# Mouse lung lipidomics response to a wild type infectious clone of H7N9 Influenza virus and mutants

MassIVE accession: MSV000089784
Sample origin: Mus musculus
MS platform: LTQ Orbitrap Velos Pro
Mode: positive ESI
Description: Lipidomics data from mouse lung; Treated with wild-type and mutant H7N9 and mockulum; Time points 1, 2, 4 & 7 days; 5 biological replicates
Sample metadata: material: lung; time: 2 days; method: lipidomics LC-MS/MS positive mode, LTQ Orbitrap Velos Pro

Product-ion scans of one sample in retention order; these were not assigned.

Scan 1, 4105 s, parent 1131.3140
    149.0448 100
    221.0840 92
    225.0424 71
    239.0945 42
    281.0510 54
    285.0096 41
    299.0617 61
    300.0624 31
    341.0180 44
    355.0695 75
    356.0699 61
    357.0667 41
    359.0289 51
    360.0285 40

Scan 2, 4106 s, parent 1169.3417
    295.2230 36
    504.4031 57
    617.4595 37
    907.7653 100
    929.0020 53
    980.4341 37
    1008.7666 53
    1010.9126 39
    1086.6663 67
    1110.2894 49
    1116.5935 98
    1141.3549 54
    1151.2820 82
    1152.4697 52

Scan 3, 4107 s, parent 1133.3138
    149.0449 100
    221.0842 89
    222.0845 44
    223.0807 41
    225.0429 77
    239.0949 47
    299.0618 58
    301.0594 41
    355.0699 61
    356.0710 55
    357.0667 61
    359.0303 44
    360.0294 46
    361.0258 56

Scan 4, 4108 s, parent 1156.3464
    355.1047 100
    430.1776 73
    571.4558 37
    572.6030 32
    816.9371 34
    897.7650 38
    902.6636 44
    909.0051 34
    1039.6412 36
    1097.2126 36
    1104.0513 32
    1122.5126 59
    1138.9888 40
    1140.2167 33

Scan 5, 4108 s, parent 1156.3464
    355.0567 54
    429.1156 43
    503.1475 25
    651.4349 17
    989.0392 26
    1021.0939 27
    1096.1888 25
    1102.9220 24
    1110.6825 18
    1111.4009 38
    1120.7981 43
    1138.1451 100
    1138.9314 56
    1140.5065 41

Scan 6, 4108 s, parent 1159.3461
    385.1090 69
    429.3837 69
    430.1508 80
    431.2247 69
    505.1602 62
    554.5420 57
    846.7861 79
    1024.1162 79
    1060.2485 61
    1061.3845 91
    1068.0482 58
    1099.1211 86
    1106.3019 100
    1141.2295 85

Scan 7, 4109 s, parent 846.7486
    546.5148 7
    547.5486 17
    548.5559 30
    549.5382 29
    573.5637 12
    574.5631 43
    575.5576 54
    600.5941 10
    601.5619 16
    602.5620 6
    603.5754 7
    811.7896 10
    829.0038 5
    829.7878 100

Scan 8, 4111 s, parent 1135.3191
    283.0418 6
    343.0274 7
    355.0911 7
    356.0976 8
    357.0668 14
    358.0668 9
    359.0716 8
    429.1156 6
    430.1081 7
    431.1031 17
    432.0978 15
    433.0938 14
    434.0925 7
    1135.3335 100

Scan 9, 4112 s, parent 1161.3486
    281.0344 20
    356.1467 38
    430.1303 21
    431.1234 38
    505.3381 20
    506.3448 33
    644.5701 38
    783.6664 21
    837.7330 20
    1074.3188 20
    1098.2789 30
    1101.2804 25
    1142.9626 100
    1143.9873 35

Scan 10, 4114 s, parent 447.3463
    85.1006 19
    99.0824 19
    141.0996 82
    148.9794 6
    289.1590 100
    307.1765 38
    431.1505 9

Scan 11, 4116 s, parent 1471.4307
    755.2446 3
    877.7874 4
    1124.5988 4
    1201.5403 19
    1423.3253 100
    1454.0389 3

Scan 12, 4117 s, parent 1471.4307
    429.0836 3
    721.7937 4
    874.8293 6
    975.9722 3
    978.3087 8
    1052.5563 3
    1126.4099 6
    1129.8324 4
    1200.5076 8
    1351.4862 6
    1421.0233 20
    1421.9174 14
    1422.5322 100
    1423.4193 4

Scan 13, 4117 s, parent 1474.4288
    607.1724 5
    683.2610 4
    777.7263 5
    875.5485 12
    897.5376 9
    904.9524 6
    1129.5570 3
    1201.3718 18
    1203.4150 17
    1204.3203 6
    1417.2421 7
    1424.1431 12
    1425.4128 100
    1426.6017 4

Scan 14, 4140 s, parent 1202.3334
    149.0448 92
    221.0841 100
    225.0427 76
    239.0947 47
    281.0510 68
    285.0097 39
    299.0617 86
    300.0621 27
    341.0179 51
    355.0696 80
    356.0703 37
    359.0284 79
    360.0294 31
    415.0371 27

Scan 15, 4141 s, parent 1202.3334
    149.0448 79
    221.0841 100
    225.0426 74
    239.0947 45
    281.0509 70
    285.0095 39
    299.0619 81
    341.0178 51
    344.9768 18
    355.0695 98
    359.0284 74
    400.9853 16
    415.0363 31
    429.0891 15

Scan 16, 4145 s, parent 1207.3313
    283.0139 44
    341.0823 47
    355.1290 62
    356.0664 57
    357.0762 59
    429.1612 55
    430.0982 81
    431.0970 100
    432.0999 58
    433.1490 38
    504.1968 52
    505.1490 44
    506.2632 48
    1190.0754 62

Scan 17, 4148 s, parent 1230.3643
    303.0240 21
    340.9200 55
    602.2017 32
    604.3011 43
    627.7244 32
    743.8142 32
    786.0168 40
    868.8040 23
    1056.0583 100
    1091.2487 21
    1116.0155 78
    1158.0988 73
    1191.8365 34
    1212.1902 49

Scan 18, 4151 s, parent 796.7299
    495.5121 10
    496.4950 26
    497.4727 28
    521.5130 21
    522.5117 75
    523.4934 100
    524.4985 50
    525.5118 53
    549.5208 19
    550.5430 68
    551.5256 87
    578.5615 17
    579.5654 26
    779.7438 21

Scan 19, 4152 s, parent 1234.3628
    283.1040 10
    342.0919 8
    429.0135 5
    444.3228 16
    589.6388 9
    1030.7976 21
    1131.2816 12
    1133.1927 10
    1147.1764 23
    1148.4629 26
    1207.1262 14
    1216.2614 100

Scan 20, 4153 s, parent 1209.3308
    282.9975 5
    343.1081 6
    355.1061 6
    356.1158 6
    357.0553 12
    358.0314 6
    430.2186 6
    431.0977 12
    432.0954 14
    433.1036 8
    505.1570 7
    506.2125 6
    1192.3210 5
    1209.3292 100

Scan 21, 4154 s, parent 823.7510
    522.5096 22
    523.5054 44
    524.4973 44
    525.4986 32
    526.5769 27
    548.5455 35
    549.5467 78
    550.5418 100
    551.5251 82
    552.5394 65
    576.5404 29
    577.5679 60
    578.5573 64
    806.7537 42

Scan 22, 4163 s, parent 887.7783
    549.6101 7
    573.5800 7
    575.5503 17
    577.5617 8
    589.5765 28
    591.5428 20
    601.6007 7
    615.4814 8
    617.5322 23
    843.8578 10
    853.8352 29
    870.0864 6
    870.8263 24
    871.8114 100

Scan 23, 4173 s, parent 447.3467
    85.0850 20
    99.0770 14
    141.0605 70
    148.9315 4
    289.0545 100
    307.1339 27
    431.1830 7

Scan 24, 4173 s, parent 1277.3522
    280.9972 50
    282.0067 20
    340.9832 47
    342.9976 15
    355.0663 100
    356.0700 51
    357.0434 40
    429.0972 91
    430.0900 45
    431.0501 44
    503.1562 47
    504.1082 39
    505.1180 26
    1245.4381 16

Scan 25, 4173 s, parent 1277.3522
    266.9589 15
    280.9696 49
    281.9690 14
    324.9393 11
    340.9430 31
    341.9998 15
    354.9991 100
    356.0295 50
    429.0546 94
    430.1319 47
    503.0416 46
    504.1426 30
    1244.0474 18
    1260.2130 12

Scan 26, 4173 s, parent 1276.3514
    266.9254 8
    281.0086 38
    295.0084 4
    324.9509 11
    327.0127 5
    340.9501 37
    355.0015 100
    369.1635 4
    415.0157 9
    429.0188 93
    503.0896 58
    577.1765 9
    1243.1371 11
    1259.4215 4

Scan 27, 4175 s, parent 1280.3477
    281.0457 48
    341.0278 39
    341.9304 35
    343.0188 41
    355.0399 84
    356.0012 66
    357.1073 99
    429.1784 65
    430.0775 58
    431.0656 100
    432.0349 36
    503.2013 43
    505.1923 57
    1247.3702 36

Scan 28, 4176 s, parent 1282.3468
    281.0968 45
    283.0309 32
    343.0545 35
    355.1173 74
    356.0592 69
    357.0068 82
    358.0798 34
    429.1606 35
    430.1753 55
    431.0729 100
    432.1637 47
    433.1268 36
    505.2750 48
    507.1813 37

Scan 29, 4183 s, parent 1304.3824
    429.2555 56
    697.7439 53
    914.9337 41
    971.6656 49
    1022.5887 48
    1117.0366 32
    1163.2128 52
    1164.2147 35
    1242.4349 42
    1243.7971 38
    1250.9902 29
    1257.8582 37
    1259.3776 70
    1286.3102 100

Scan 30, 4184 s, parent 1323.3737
    430.0140 8
    1052.5094 15
    1053.9146 14
    1062.2477 9
    1263.0255 5
    1264.5712 8
    1274.8909 5
    1323.3578 100
